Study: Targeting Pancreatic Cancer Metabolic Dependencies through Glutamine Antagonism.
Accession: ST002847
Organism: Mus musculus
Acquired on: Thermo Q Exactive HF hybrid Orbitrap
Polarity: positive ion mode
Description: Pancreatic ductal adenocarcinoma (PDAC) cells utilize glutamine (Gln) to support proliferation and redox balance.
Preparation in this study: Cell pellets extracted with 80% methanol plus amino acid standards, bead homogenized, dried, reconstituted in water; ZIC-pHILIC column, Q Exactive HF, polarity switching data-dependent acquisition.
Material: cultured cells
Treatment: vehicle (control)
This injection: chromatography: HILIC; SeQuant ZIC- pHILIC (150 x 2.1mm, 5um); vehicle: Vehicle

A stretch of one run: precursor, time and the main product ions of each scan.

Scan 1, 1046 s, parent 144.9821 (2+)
peak_mz: 62.930,78.054,78.059,78.062,78.068,78.074,78.078,78.088,93.799,121.938,121.967,121.981,121.993,122.000,122.022,126.194,126.207,144.983
Intensity: 0.48,0.10,0.04,0.04,0.15,0.05,0.13,0.06,0.03,0.04,1.00,0.18,0.04,0.13,0.05,0.03,0.05,0.07

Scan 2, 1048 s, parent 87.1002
peak_mz: 56.068,70.074,78.044,78.052,78.058,78.066,78.071,78.078,78.083,78.089,87.100
Intensity: 0.01,0.07,0.02,0.04,0.02,0.05,0.04,0.05,0.03,0.02,1.00

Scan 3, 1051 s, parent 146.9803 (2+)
peak_mz: 64.928,78.043,78.049,78.053,78.058,78.064,78.068,78.073,78.077,78.081,108.215,121.939,121.957,121.978,121.988,122.004,122.012,123.965
Intensity: 0.43,0.12,0.11,0.11,0.10,0.13,0.15,0.08,0.22,0.18,0.08,0.11,0.28,0.35,0.27,0.18,0.13,1.00

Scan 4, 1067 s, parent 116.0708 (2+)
peak_mz: 70.066,78.044,78.053,78.059,78.064,78.069,78.076,78.081,78.088,108.479,108.487,108.498,116.071,121.932,121.951,121.962,121.979,122.005
Intensity: 1.00,0.02,0.06,0.02,0.02,0.04,0.04,0.02,0.03,0.02,0.02,0.02,0.13,0.02,0.02,0.04,0.10,0.05

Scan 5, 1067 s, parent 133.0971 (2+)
peak_mz: 70.066,78.042,78.051,78.056,78.065,78.073,78.077,78.089,93.528,116.071,121.954,121.971,121.982,121.994,122.005,122.065,125.846,125.855
Intensity: 1.00,0.20,0.27,0.23,0.56,0.19,0.60,0.21,0.17,0.24,0.54,0.35,0.44,0.34,0.29,0.15,0.15,0.19

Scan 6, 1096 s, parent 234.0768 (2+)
peak_mz: 78.045,78.056,78.067,78.072,78.076,78.081,78.089,112.074,121.953,121.963,121.973,121.985,122.002,122.027,144.993,163.003,213.635,234.077
Intensity: 0.03,0.10,0.10,0.03,0.03,0.05,0.03,0.20,0.03,0.05,0.06,0.09,0.08,0.03,1.00,0.04,0.05,0.87

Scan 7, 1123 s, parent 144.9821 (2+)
peak_mz: 62.930,78.044,78.055,78.063,78.068,78.076,78.082,78.090,93.774,93.804,121.967,121.978,121.989,121.997,122.007,122.024,126.179,144.982
Intensity: 0.48,0.05,0.12,0.05,0.13,0.07,0.09,0.05,0.03,0.03,1.00,0.17,0.06,0.06,0.11,0.03,0.04,0.04

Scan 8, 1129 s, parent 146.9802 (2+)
peak_mz: 64.928,78.044,78.055,78.067,78.072,78.081,78.090,106.038,108.139,108.151,121.955,121.965,121.977,121.988,122.006,123.965,126.118,126.139
Intensity: 0.65,0.11,0.30,0.31,0.11,0.26,0.13,0.08,0.07,0.09,0.21,0.15,0.40,0.19,0.33,1.00,0.12,0.11

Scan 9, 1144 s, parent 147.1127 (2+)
peak_mz: 78.043,78.055,78.067,78.076,78.081,78.086,78.091,84.082,108.226,121.937,121.950,121.961,121.973,121.984,122.002,122.020,126.234,130.086
Intensity: 0.23,0.42,0.47,0.36,0.20,0.19,0.25,1.00,0.16,0.17,0.18,0.48,0.17,0.53,0.49,0.18,0.15,0.22

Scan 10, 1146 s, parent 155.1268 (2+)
peak_mz: 60.057,78.043,78.048,78.053,78.059,78.064,78.070,78.078,78.086,78.090,90.095,121.961,121.982,121.998,122.008,122.024,137.104,155.128
Intensity: 0.05,0.03,0.02,0.04,0.05,0.03,0.05,0.09,0.03,0.03,1.00,0.09,0.12,0.06,0.03,0.03,0.36,0.04

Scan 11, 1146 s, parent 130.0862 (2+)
peak_mz: 56.050,78.046,78.052,78.056,78.067,78.074,78.080,78.087,78.092,84.081,107.864,121.940,121.960,121.980,121.994,122.005,125.813,130.087
Intensity: 0.06,0.03,0.03,0.09,0.09,0.05,0.08,0.03,0.03,1.00,0.04,0.03,0.09,0.12,0.04,0.08,0.04,0.15

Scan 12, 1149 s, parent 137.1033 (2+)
peak_mz: 60.057,78.044,78.051,78.057,78.064,78.074,78.079,78.089,90.095,121.936,121.951,121.961,121.975,121.994,122.006,122.024,126.353,137.104
Intensity: 0.06,0.04,0.04,0.07,0.06,0.04,0.09,0.05,1.00,0.03,0.04,0.06,0.11,0.05,0.06,0.05,0.04,0.19

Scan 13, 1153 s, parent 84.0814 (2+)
peak_mz: 50.685,56.050,66.029,67.055,78.035,78.043,78.056,78.063,78.069,78.074,78.080,78.090,78.441,84.082,86.902,88.944,93.802,93.911
Intensity: 0.02,0.24,0.02,0.04,0.02,0.03,0.13,0.07,0.04,0.06,0.08,0.05,0.02,1.00,0.02,0.03,0.03,0.02

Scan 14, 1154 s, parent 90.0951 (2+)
peak_mz: 59.068,60.057,72.082,78.027,78.037,78.041,78.045,78.054,78.059,78.063,78.068,78.079,78.090,87.316,90.095,93.798,108.359,108.391
Intensity: 0.04,0.28,0.22,0.03,0.03,0.03,0.05,0.08,0.04,0.04,0.10,0.12,0.07,0.03,1.00,0.03,0.03,0.03

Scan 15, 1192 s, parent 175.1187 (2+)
peak_mz: 60.056,70.066,78.041,78.049,78.054,78.061,78.066,78.076,78.086,116.071,121.931,121.953,121.968,121.979,121.997,130.098,158.093,175.119
Intensity: 0.39,1.00,0.11,0.11,0.25,0.10,0.17,0.27,0.09,0.36,0.10,0.26,0.11,0.27,0.28,0.14,0.11,0.62

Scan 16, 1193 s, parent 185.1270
peak_mz: 64.051,75.076,78.042,78.053,78.058,78.063,78.069,78.077,78.090,121.956,121.978,121.995,122.006,122.022,122.085,138.106,167.104,185.127
Intensity: 0.35,1.00,0.07,0.11,0.06,0.12,0.07,0.20,0.05,0.19,0.28,0.09,0.08,0.05,0.38,0.12,0.13,0.74

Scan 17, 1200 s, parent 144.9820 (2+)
peak_mz: 62.930,78.042,78.051,78.060,78.065,78.072,78.077,78.088,108.336,121.925,121.934,121.953,121.967,121.992,122.002,122.023,126.363,144.982
Intensity: 0.49,0.05,0.11,0.05,0.13,0.05,0.15,0.07,0.04,0.04,0.05,0.13,1.00,0.05,0.11,0.05,0.04,0.05

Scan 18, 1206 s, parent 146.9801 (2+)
peak_mz: 64.928,78.036,78.041,78.053,78.060,78.066,78.071,78.075,78.085,84.082,121.931,121.956,121.969,121.981,122.000,122.018,123.965,126.470
Intensity: 0.49,0.07,0.12,0.32,0.11,0.32,0.09,0.34,0.13,0.13,0.09,0.29,0.19,0.28,0.25,0.11,1.00,0.12

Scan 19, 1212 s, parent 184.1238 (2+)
peak_mz: 64.051,74.073,74.079,75.076,78.047,78.052,78.056,78.060,78.066,78.070,78.076,121.081,121.946,121.962,121.971,121.990,122.085,184.124
Intensity: 0.61,1.00,0.26,0.74,0.19,0.20,0.26,0.29,0.25,0.33,0.39,0.35,0.32,0.27,0.60,0.34,0.30,0.86

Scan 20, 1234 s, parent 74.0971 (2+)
peak_mz: 51.808,74.097,78.031,78.047,78.051,78.057,78.059,78.064,78.070,78.074,78.080,78.089,82.263,82.275,87.314,91.117
Intensity: 0.03,1.00,0.04,0.05,0.09,0.04,0.04,0.16,0.10,0.06,0.08,0.03,0.03,0.03,0.03,0.03

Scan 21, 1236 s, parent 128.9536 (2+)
peak_mz: 62.983,78.029,78.038,78.047,78.052,78.061,78.068,78.072,78.079,121.929,121.938,121.947,121.965,121.975,121.988,121.996,122.018,128.954
Intensity: 0.27,0.14,0.16,0.17,0.36,0.22,0.38,0.15,0.30,0.14,0.13,0.23,0.15,0.57,0.16,0.38,0.17,1.00

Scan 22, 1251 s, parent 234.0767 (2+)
peak_mz: 78.031,78.055,78.064,78.076,78.089,112.074,121.956,121.974,121.985,121.997,126.282,126.292,144.993,163.005,213.607,213.627,218.650,234.077
Intensity: 0.03,0.15,0.13,0.13,0.05,0.21,0.15,0.12,0.07,0.13,0.04,0.04,1.00,0.04,0.03,0.05,0.05,0.87

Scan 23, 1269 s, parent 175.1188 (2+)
peak_mz: 60.057,70.066,78.041,78.055,78.065,78.069,78.077,78.089,112.088,116.071,121.938,121.954,121.974,121.998,122.021,130.098,158.092,175.119
Intensity: 0.36,1.00,0.07,0.18,0.23,0.10,0.23,0.09,0.09,0.46,0.07,0.25,0.30,0.24,0.07,0.17,0.20,0.76

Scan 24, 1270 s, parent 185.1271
peak_mz: 64.051,75.076,77.092,78.053,78.066,78.076,78.085,78.090,120.095,121.953,121.978,121.987,121.997,122.016,122.085,138.105,167.103,185.127
Intensity: 0.43,1.00,0.04,0.12,0.16,0.14,0.04,0.05,0.05,0.14,0.22,0.04,0.13,0.04,0.41,0.15,0.18,0.71

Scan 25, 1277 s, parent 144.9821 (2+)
peak_mz: 62.930,78.039,78.049,78.059,78.065,78.072,78.085,108.111,108.129,121.943,121.966,121.975,121.989,122.000,122.015,126.102,126.113,144.983
Intensity: 0.57,0.07,0.16,0.12,0.07,0.19,0.07,0.04,0.06,0.11,1.00,0.17,0.10,0.06,0.04,0.05,0.04,0.05

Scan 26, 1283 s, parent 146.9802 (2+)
peak_mz: 64.928,78.039,78.050,78.060,78.069,78.074,108.203,121.927,121.947,121.957,121.968,121.979,121.984,121.994,123.965,126.206,126.217,126.229
Intensity: 0.52,0.13,0.33,0.30,0.16,0.31,0.09,0.11,0.30,0.09,0.34,0.10,0.19,0.35,1.00,0.09,0.10,0.10

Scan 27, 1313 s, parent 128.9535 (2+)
peak_mz: 62.983,78.037,78.048,78.053,78.058,78.064,78.072,78.077,78.085,93.798,121.943,121.954,121.964,121.975,121.991,122.001,122.016,128.954
Intensity: 0.24,0.13,0.25,0.15,0.21,0.18,0.38,0.13,0.13,0.13,0.23,0.17,0.22,0.32,0.36,0.12,0.10,1.00

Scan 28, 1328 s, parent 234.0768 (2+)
peak_mz: 78.041,78.053,78.060,78.065,78.075,78.083,112.074,121.927,121.951,121.974,121.992,122.021,126.176,126.186,144.993,163.003,213.614,234.077
Intensity: 0.04,0.08,0.03,0.07,0.10,0.03,0.24,0.03,0.10,0.14,0.08,0.03,0.03,0.03,1.00,0.04,0.05,0.84

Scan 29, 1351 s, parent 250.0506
peak_mz: 78.036,78.040,78.051,78.061,78.069,78.073,78.086,121.927,121.946,121.966,121.977,121.985,121.992,122.003,122.017,160.967,213.231,250.051
Intensity: 0.15,0.16,0.48,0.42,0.26,0.52,0.17,0.18,0.40,0.35,0.38,0.19,0.41,0.14,0.14,0.67,0.21,1.00

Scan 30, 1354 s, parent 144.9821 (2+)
peak_mz: 62.930,78.040,78.049,78.054,78.059,78.064,78.071,78.076,78.087,93.793,121.932,121.950,121.967,121.992,122.003,122.007,126.205,144.983
Intensity: 0.45,0.05,0.09,0.04,0.07,0.10,0.04,0.12,0.06,0.04,0.04,0.15,1.00,0.11,0.05,0.04,0.05,0.05

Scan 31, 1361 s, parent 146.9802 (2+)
peak_mz: 64.928,78.039,78.046,78.050,78.057,78.062,78.071,78.076,78.084,93.793,121.935,121.943,121.953,121.965,121.977,121.994,123.965,126.218
Intensity: 0.53,0.12,0.13,0.40,0.13,0.38,0.20,0.23,0.19,0.11,0.13,0.16,0.25,0.16,0.35,0.37,1.00,0.14

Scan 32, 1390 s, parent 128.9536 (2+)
peak_mz: 62.983,78.038,78.048,78.053,78.059,78.064,78.072,78.077,78.085,108.211,121.929,121.949,121.971,121.981,121.987,121.998,126.229,128.954
Intensity: 0.17,0.12,0.20,0.13,0.10,0.17,0.30,0.13,0.14,0.07,0.12,0.34,0.48,0.14,0.11,0.23,0.08,1.00

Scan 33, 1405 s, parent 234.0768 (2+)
peak_mz: 78.042,78.050,78.056,78.064,78.075,78.086,112.074,121.932,121.948,121.959,121.975,121.998,122.018,126.230,144.993,163.004,213.609,234.077
Intensity: 0.03,0.05,0.04,0.10,0.09,0.06,0.20,0.03,0.05,0.04,0.14,0.09,0.03,0.03,1.00,0.03,0.04,0.90

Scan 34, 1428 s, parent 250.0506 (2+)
peak_mz: 78.041,78.047,78.053,78.061,78.070,78.080,108.189,121.932,121.945,121.956,121.970,121.989,122.009,126.163,126.186,160.967,213.244,250.051
Intensity: 0.30,0.34,0.31,0.43,0.62,0.48,0.16,0.20,0.44,0.29,0.74,0.56,0.36,0.18,0.23,0.72,0.32,1.00

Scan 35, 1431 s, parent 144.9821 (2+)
peak_mz: 62.930,78.044,78.051,78.056,78.064,78.068,78.075,78.079,78.084,121.929,121.943,121.967,121.988,122.000,122.007,126.146,126.158,144.982
Intensity: 0.42,0.05,0.13,0.04,0.09,0.08,0.14,0.04,0.05,0.04,0.05,1.00,0.10,0.06,0.06,0.04,0.03,0.04

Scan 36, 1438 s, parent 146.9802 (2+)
peak_mz: 64.928,78.029,78.045,78.050,78.057,78.063,78.073,78.083,108.127,121.939,121.949,121.963,121.973,121.993,122.013,123.965,126.102,126.123
Intensity: 0.51,0.10,0.10,0.39,0.17,0.35,0.47,0.17,0.09,0.09,0.42,0.11,0.51,0.41,0.12,1.00,0.09,0.14

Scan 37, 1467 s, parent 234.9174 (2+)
peak_mz: 62.983,78.037,78.046,78.052,78.056,78.062,78.070,78.075,78.083,121.937,121.947,121.968,121.992,128.954,144.994,145.996,213.581,213.603
Intensity: 0.04,0.04,0.07,0.03,0.06,0.07,0.07,0.04,0.04,0.03,0.10,0.12,0.11,1.00,0.05,0.03,0.04,0.03

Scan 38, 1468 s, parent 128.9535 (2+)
peak_mz: 61.975,62.983,78.039,78.051,78.064,78.074,78.083,108.176,112.099,121.927,121.950,121.975,121.995,122.013,122.022,126.182,128.954,146.410
Intensity: 0.03,0.29,0.03,0.08,0.06,0.08,0.03,0.02,0.02,0.03,0.08,0.10,0.08,0.02,0.02,0.02,1.00,0.02

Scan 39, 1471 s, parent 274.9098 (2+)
peak_mz: 62.983,78.039,78.049,78.054,78.059,78.064,78.071,78.077,78.084,121.950,121.969,121.979,121.995,128.954,212.720,212.745,234.917,274.910
Intensity: 0.05,0.03,0.06,0.03,0.03,0.05,0.07,0.03,0.05,0.08,0.09,0.03,0.11,1.00,0.03,0.05,0.07,0.05

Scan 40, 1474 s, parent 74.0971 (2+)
peak_mz: 54.217,59.379,60.042,72.277,74.097,78.039,78.049,78.055,78.064,78.071,78.077,78.084,78.088,93.870
Intensity: 0.04,0.04,0.04,0.04,1.00,0.08,0.09,0.16,0.28,0.09,0.19,0.06,0.07,0.05

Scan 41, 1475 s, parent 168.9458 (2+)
peak_mz: 62.983,78.029,78.042,78.054,78.061,78.066,78.075,78.084,108.455,108.473,121.948,121.972,121.982,121.990,122.001,122.018,128.954,179.319
Intensity: 0.03,0.03,0.05,0.11,0.07,0.08,0.15,0.05,0.04,0.05,0.12,0.18,0.06,0.05,0.10,0.04,1.00,0.03

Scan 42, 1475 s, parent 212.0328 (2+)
peak_mz: 58.066,59.050,72.082,78.062,78.069,78.078,88.076,90.092,121.955,121.980,121.999,123.011,141.022,168.069,212.034
Intensity: 0.82,0.14,0.79,0.10,0.15,0.12,0.20,0.92,0.15,0.21,0.17,0.63,0.10,0.31,1.00

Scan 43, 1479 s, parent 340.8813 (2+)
peak_mz: 62.983,78.049,78.063,78.073,121.947,121.973,121.993,128.954,234.918,252.928,340.882,358.892
Intensity: 0.05,0.02,0.02,0.02,0.02,0.03,0.02,1.00,0.12,0.04,0.30,0.13

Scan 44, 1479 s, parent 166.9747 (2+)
peak_mz: 78.039,78.043,78.051,78.065,78.070,78.075,78.081,93.687,100.499,108.074,121.950,121.968,121.976,121.988,121.996,122.008,126.065,178.631
Intensity: 0.13,0.14,0.58,0.71,0.25,0.55,0.31,0.15,0.12,0.16,0.56,0.15,1.00,0.30,0.55,0.25,0.14,0.13

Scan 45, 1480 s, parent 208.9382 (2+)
peak_mz: 62.983,78.041,78.046,78.050,78.055,78.064,78.071,78.075,108.777,121.928,121.954,121.970,121.983,121.993,122.006,128.954,211.249,211.274
Intensity: 0.02,0.03,0.02,0.05,0.03,0.05,0.02,0.05,0.03,0.02,0.06,0.08,0.07,0.05,0.04,1.00,0.03,0.06

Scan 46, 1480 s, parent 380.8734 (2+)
peak_mz: 62.983,78.041,78.051,78.062,78.075,108.226,121.947,121.967,121.979,121.995,122.019,128.954,234.918,274.910,340.882,358.893,380.874,398.885
Intensity: 0.05,0.02,0.03,0.03,0.03,0.02,0.02,0.02,0.02,0.04,0.01,1.00,0.10,0.02,0.32,0.06,0.51,0.08

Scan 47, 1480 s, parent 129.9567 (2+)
peak_mz: 54.205,62.983,78.042,78.053,78.062,78.067,78.075,78.087,107.939,107.946,121.947,121.957,121.975,121.991,122.002,122.016,125.900,129.957
Intensity: 0.09,0.28,0.10,0.39,0.28,0.11,0.40,0.12,0.15,0.11,0.11,0.28,0.57,0.12,0.30,0.11,0.09,1.00

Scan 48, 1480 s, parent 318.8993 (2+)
peak_mz: 78.028,78.040,78.046,78.052,78.063,78.072,78.086,107.819,121.928,121.941,121.950,121.972,121.991,122.018,128.953,210.653,210.678,274.911
Intensity: 0.21,0.24,0.22,0.76,0.60,0.49,0.30,0.21,0.24,0.21,0.72,1.00,0.45,0.31,0.98,0.30,0.71,0.42

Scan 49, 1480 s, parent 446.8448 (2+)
peak_mz: 62.983,78.051,78.060,78.066,78.072,121.948,121.965,121.976,121.988,121.999,125.585,128.954,210.661,234.918,340.882,358.891,446.846,464.858
Intensity: 0.05,0.04,0.03,0.01,0.04,0.03,0.02,0.04,0.02,0.02,0.01,1.00,0.04,0.04,0.14,0.04,0.74,0.03

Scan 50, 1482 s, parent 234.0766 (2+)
peak_mz: 78.042,78.050,78.055,78.064,78.068,78.074,78.085,112.074,121.955,121.970,121.981,121.991,122.002,122.022,128.953,144.993,213.614,234.077
Intensity: 0.04,0.07,0.05,0.10,0.03,0.10,0.03,0.26,0.09,0.09,0.06,0.07,0.06,0.04,0.03,1.00,0.05,0.90

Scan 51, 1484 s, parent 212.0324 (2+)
peak_mz: 58.066,59.050,72.082,78.039,78.052,78.060,78.065,78.070,78.076,88.076,90.092,121.949,121.960,121.974,121.995,123.011,168.069,212.033
Intensity: 0.26,0.05,0.25,0.04,0.09,0.04,0.07,0.04,0.07,0.06,0.27,0.09,0.03,0.13,0.09,0.22,0.09,1.00

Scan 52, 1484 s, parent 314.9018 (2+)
peak_mz: 62.982,78.039,78.053,78.062,78.067,78.075,78.086,108.421,121.952,121.970,121.994,128.954,211.035,211.060,234.918,252.929,274.910,314.902
Intensity: 0.05,0.02,0.05,0.05,0.02,0.06,0.03,0.02,0.06,0.05,0.06,1.00,0.02,0.04,0.15,0.02,0.43,0.25

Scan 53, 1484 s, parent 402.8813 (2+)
peak_mz: 78.048,78.053,78.060,78.065,78.074,108.063,121.927,121.951,121.973,121.982,121.991,122.001,126.048,128.954,210.400,234.918,340.882,358.892
Intensity: 0.07,0.19,0.14,0.21,0.30,0.12,0.10,0.32,0.45,0.10,0.14,0.11,0.07,1.00,0.26,0.17,0.79,0.30

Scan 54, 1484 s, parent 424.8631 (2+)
peak_mz: 78.047,78.052,78.056,78.060,78.070,78.075,78.085,121.944,121.960,121.968,121.988,128.954,210.848,340.882,358.893,380.874,380.927,398.885
Intensity: 0.08,0.07,0.06,0.10,0.12,0.09,0.07,0.10,0.06,0.17,0.13,1.00,0.17,0.38,0.07,0.85,0.06,0.12

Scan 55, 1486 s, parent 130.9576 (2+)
peak_mz: 62.983,78.042,78.048,78.054,78.061,78.066,78.070,78.080,78.085,108.413,121.928,121.951,121.964,121.975,121.983,121.994,122.010,130.958
Intensity: 0.27,0.12,0.24,0.11,0.27,0.10,0.31,0.23,0.11,0.18,0.11,0.41,0.13,0.36,0.24,0.39,0.11,1.00

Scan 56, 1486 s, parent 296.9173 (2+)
peak_mz: 78.042,78.050,78.056,78.065,78.077,78.088,93.795,108.052,121.925,121.952,121.970,121.981,121.993,122.004,128.954,178.618,210.023,210.047
Intensity: 0.25,0.62,0.33,0.88,0.72,0.24,0.20,0.35,0.24,0.85,0.75,0.38,0.68,0.32,0.42,0.22,1.00,0.35

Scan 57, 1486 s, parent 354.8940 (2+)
peak_mz: 62.983,78.042,78.051,78.066,78.073,78.078,78.085,121.953,121.970,121.981,121.994,122.018,128.954,211.564,234.918,274.910,314.902,354.895
Intensity: 0.04,0.03,0.08,0.07,0.05,0.05,0.04,0.10,0.06,0.06,0.08,0.04,1.00,0.05,0.08,0.57,0.39,0.64

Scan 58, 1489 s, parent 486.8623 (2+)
peak_mz: 62.983,78.053,78.068,78.076,121.953,121.974,121.984,122.000,128.954,209.850,209.876,340.882,358.892,380.875,446.846,464.861,504.850
Intensity: 0.05,0.01,0.01,0.02,0.01,0.02,0.01,0.02,1.00,0.01,0.02,0.11,0.03,0.05,0.36,0.02,0.02

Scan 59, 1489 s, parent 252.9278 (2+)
peak_mz: 62.983,78.041,78.051,78.057,78.061,78.067,78.074,78.080,78.087,108.005,121.958,121.976,121.992,122.003,125.981,128.954,210.259,212.033
Intensity: 0.09,0.14,0.27,0.20,0.13,0.23,0.35,0.15,0.15,0.16,0.30,0.47,0.15,0.23,0.11,1.00,0.47,0.11

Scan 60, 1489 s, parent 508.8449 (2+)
peak_mz: 62.983,78.055,78.063,78.069,78.074,78.079,78.085,78.090,107.860,121.950,121.960,121.977,121.997,122.018,128.954,210.149,340.883,446.846
Intensity: 0.06,0.13,0.11,0.08,0.10,0.06,0.06,0.06,0.06,0.09,0.07,0.22,0.15,0.06,0.92,0.18,0.15,1.00

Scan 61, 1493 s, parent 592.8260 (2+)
peak_mz: 62.983,78.055,78.061,78.070,78.076,78.085,121.957,121.969,121.980,121.997,128.954,209.955,301.519,446.846,486.839,487.924,499.828,552.810
Intensity: 0.05,0.02,0.02,0.02,0.04,0.02,0.03,0.02,0.02,0.04,1.00,0.06,0.02,0.10,0.12,0.02,0.02,0.12

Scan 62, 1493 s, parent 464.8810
peak_mz: 78.035,78.049,78.053,78.062,78.069,78.073,78.078,107.879,121.946,121.955,121.972,121.985,121.994,122.004,125.830,128.953,216.853,340.883
Intensity: 0.28,0.37,0.84,0.40,0.89,0.43,0.42,0.43,0.30,0.90,0.93,0.93,0.60,0.34,0.42,0.84,0.27,1.00

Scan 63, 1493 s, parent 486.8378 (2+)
peak_mz: 62.983,78.049,78.061,78.076,121.953,121.975,121.994,128.954,340.882,358.892,380.874,446.846,464.857,486.839,504.848
Intensity: 0.06,0.02,0.02,0.01,0.02,0.02,0.02,1.00,0.12,0.02,0.05,0.36,0.01,0.81,0.02

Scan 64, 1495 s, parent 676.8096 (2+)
peak_mz: 78.025,78.040,78.049,78.058,78.064,78.076,78.082,78.087,121.926,121.944,121.955,121.963,121.972,121.996,122.019,128.954,487.847,552.811
Intensity: 0.08,0.08,0.18,0.09,0.18,0.17,0.09,0.08,0.11,0.14,0.11,0.09,0.34,0.25,0.07,1.00,0.09,0.90

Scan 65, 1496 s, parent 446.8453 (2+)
peak_mz: 62.983,78.074,121.950,121.969,121.995,128.954,210.672,234.918,340.882,358.893,446.846,464.858
Intensity: 0.05,0.01,0.01,0.01,0.01,1.00,0.01,0.04,0.14,0.03,0.78,0.03

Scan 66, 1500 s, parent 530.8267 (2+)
peak_mz: 62.983,78.050,78.062,78.071,78.077,78.086,121.946,121.957,121.970,121.981,121.989,121.999,128.954,210.120,210.144,446.847,486.839,487.920
Intensity: 0.05,0.15,0.15,0.11,0.05,0.06,0.09,0.05,0.21,0.06,0.06,0.09,1.00,0.06,0.19,0.36,0.91,0.05

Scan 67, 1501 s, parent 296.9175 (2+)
peak_mz: 78.039,78.046,78.055,78.066,78.070,78.074,78.080,78.087,108.953,121.955,121.976,121.986,121.992,122.003,122.019,128.954,210.388,210.413
Intensity: 0.29,0.30,0.35,0.44,0.22,0.56,0.32,0.23,0.30,0.63,1.00,0.50,0.24,0.43,0.18,0.24,0.25,0.67

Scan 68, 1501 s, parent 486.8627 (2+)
peak_mz: 62.983,78.052,78.060,78.066,78.071,78.077,121.947,121.976,121.998,126.169,128.954,210.394,340.882,358.892,380.874,446.846,464.856,504.852
Intensity: 0.05,0.03,0.01,0.02,0.02,0.01,0.02,0.04,0.02,0.01,1.00,0.04,0.12,0.02,0.05,0.35,0.02,0.02

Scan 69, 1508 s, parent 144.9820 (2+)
peak_mz: 57.767,62.930,78.026,78.040,78.049,78.054,78.063,78.068,78.072,78.074,78.080,78.084,93.794,108.485,121.966,121.976,121.998,126.534
Intensity: 0.04,0.48,0.04,0.06,0.04,0.15,0.18,0.07,0.12,0.15,0.08,0.10,0.04,0.05,1.00,0.28,0.17,0.07

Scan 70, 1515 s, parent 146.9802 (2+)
peak_mz: 64.928,78.039,78.044,78.049,78.059,78.065,78.067,78.073,78.080,78.085,121.927,121.937,121.949,121.967,121.984,121.994,122.008,123.965
Intensity: 0.42,0.14,0.13,0.36,0.14,0.12,0.28,0.36,0.18,0.20,0.17,0.15,0.43,0.35,0.30,0.42,0.15,1.00

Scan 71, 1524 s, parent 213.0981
peak_mz: 58.066,59.069,78.039,78.047,78.052,78.059,78.066,78.070,78.076,78.085,91.095,121.928,121.943,121.953,121.968,121.988,121.999,213.098
Intensity: 0.03,0.02,0.04,0.03,0.06,0.06,0.03,0.05,0.06,0.03,0.04,0.03,0.04,0.04,0.12,0.07,0.04,1.00

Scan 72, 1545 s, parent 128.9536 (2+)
peak_mz: 61.975,62.983,78.038,78.045,78.050,78.057,78.062,78.072,78.080,78.085,108.248,121.951,121.964,121.975,121.992,122.011,126.260,128.954
Intensity: 0.04,0.31,0.05,0.06,0.14,0.05,0.16,0.14,0.05,0.03,0.07,0.12,0.09,0.15,0.15,0.04,0.05,1.00

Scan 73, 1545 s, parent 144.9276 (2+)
peak_mz: 62.930,78.040,78.047,78.052,78.058,78.064,78.072,78.082,93.393,107.739,107.747,121.945,121.967,121.997,122.014,125.666,125.675,144.928
Intensity: 0.47,0.04,0.03,0.08,0.04,0.07,0.11,0.04,0.03,0.04,0.03,0.10,1.00,0.07,0.04,0.04,0.03,0.10

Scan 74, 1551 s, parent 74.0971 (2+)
peak_mz: 61.495,62.749,65.749,70.271,74.097,78.041,78.049,78.054,78.062,78.069,78.073,78.080,81.145,90.938,91.440,93.696
Intensity: 0.03,0.02,0.02,0.02,1.00,0.05,0.04,0.08,0.12,0.09,0.08,0.09,0.03,0.02,0.02,0.03
